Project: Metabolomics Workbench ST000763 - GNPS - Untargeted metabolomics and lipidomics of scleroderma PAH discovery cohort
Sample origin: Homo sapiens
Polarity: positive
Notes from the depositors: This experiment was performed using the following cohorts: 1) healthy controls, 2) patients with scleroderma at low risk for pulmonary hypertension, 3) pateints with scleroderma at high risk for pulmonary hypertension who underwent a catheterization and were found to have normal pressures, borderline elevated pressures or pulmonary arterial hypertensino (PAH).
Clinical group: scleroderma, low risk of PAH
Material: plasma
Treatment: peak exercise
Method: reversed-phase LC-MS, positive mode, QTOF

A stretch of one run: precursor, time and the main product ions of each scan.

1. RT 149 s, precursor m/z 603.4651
50-100%: 321.2090, 603.4636
0-4%: 59.0634, 320.1940, 323.2759, 339.2211, 433.1476, 543.3750, 567.4053, 601.5494

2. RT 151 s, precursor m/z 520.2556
50-100%: 377.0921, 503.2304
15-50%: 321.0298, 433.1551, 503.4095, 520.2574
4-15%: 147.0200, 467.3820
0-4%: 175.0121, 239.1580, 240.1662, 241.0646, 443.3856, 447.1598, 447.1739, 460.2361, 485.3983, 502.4137

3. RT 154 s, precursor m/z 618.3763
50-100%: 88.1136, 618.3790
15-50%: 531.2726
4-15%: 337.2320, 338.2343, 339.2491, 340.2514
0-4%: 88.0773, 119.0876, 601.2896

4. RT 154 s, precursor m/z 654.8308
50-100%: 581.2415, 637.3033
15-50%: 525.1796, 582.2449, 638.3092
4-15%: 337.0228, 393.0854
0-4%: 469.1167, 526.1832, 654.8318

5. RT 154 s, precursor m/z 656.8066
50-100%: 637.3032, 639.3092
15-50%: 581.2424, 583.2468, 656.8074
4-15%: 525.1799, 527.1852, 582.2466, 638.3071, 640.3139, 654.3323
0-4%: 337.0225, 393.0892, 394.0938, 395.0942, 526.1844, 584.2501, 648.2932

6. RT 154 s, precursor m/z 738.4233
50-100%: 738.4217
15-50%: 102.1289
4-15%: 581.2397, 637.3034
0-4%: 60.0831, 100.1132, 101.1135, 102.0912, 525.1755, 659.2857

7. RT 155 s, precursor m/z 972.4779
50-100%: 637.3049
15-50%: 654.3322, 972.4813
4-15%: 581.2426
0-4%: 525.1821, 638.3087

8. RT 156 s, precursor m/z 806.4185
50-100%: 806.4235
15-50%: 170.1281, 637.3088, 659.2893, 797.9017
4-15%: 169.1077, 170.0959, 184.0732, 321.2087, 581.2450, 582.2396, 638.2700, 638.3030, 656.2686, 656.7938, 660.2684, 660.3079, 746.3352

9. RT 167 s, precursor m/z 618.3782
50-100%: 88.1138, 618.3766
4-15%: 531.2730
0-4%: 88.0772, 119.0862, 337.2309, 338.2357, 339.2505, 397.2000, 400.1867

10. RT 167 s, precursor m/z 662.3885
50-100%: 662.3922
4-15%: 88.1138
0-4%: 132.1105, 184.0749, 377.0992

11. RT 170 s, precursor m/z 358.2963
50-100%: 341.0920, 358.2943
4-15%: 87.0451, 88.1142, 152.0623, 229.0387, 256.9641, 265.0602, 298.2738
0-4%: 91.0575, 165.0725, 167.0823, 207.1635, 228.0886, 247.0557, 256.2607, 305.2480, 341.3044

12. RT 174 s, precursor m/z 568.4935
50-100%: 533.4533, 551.4663
15-50%: 515.4430, 568.4872
4-15%: 401.3407, 417.3729, 497.4297
0-4%: 251.2036, 265.2183, 279.2359, 363.3297, 377.3424, 391.3207, 399.3725, 415.3503, 457.1534, 505.4273, 550.4697
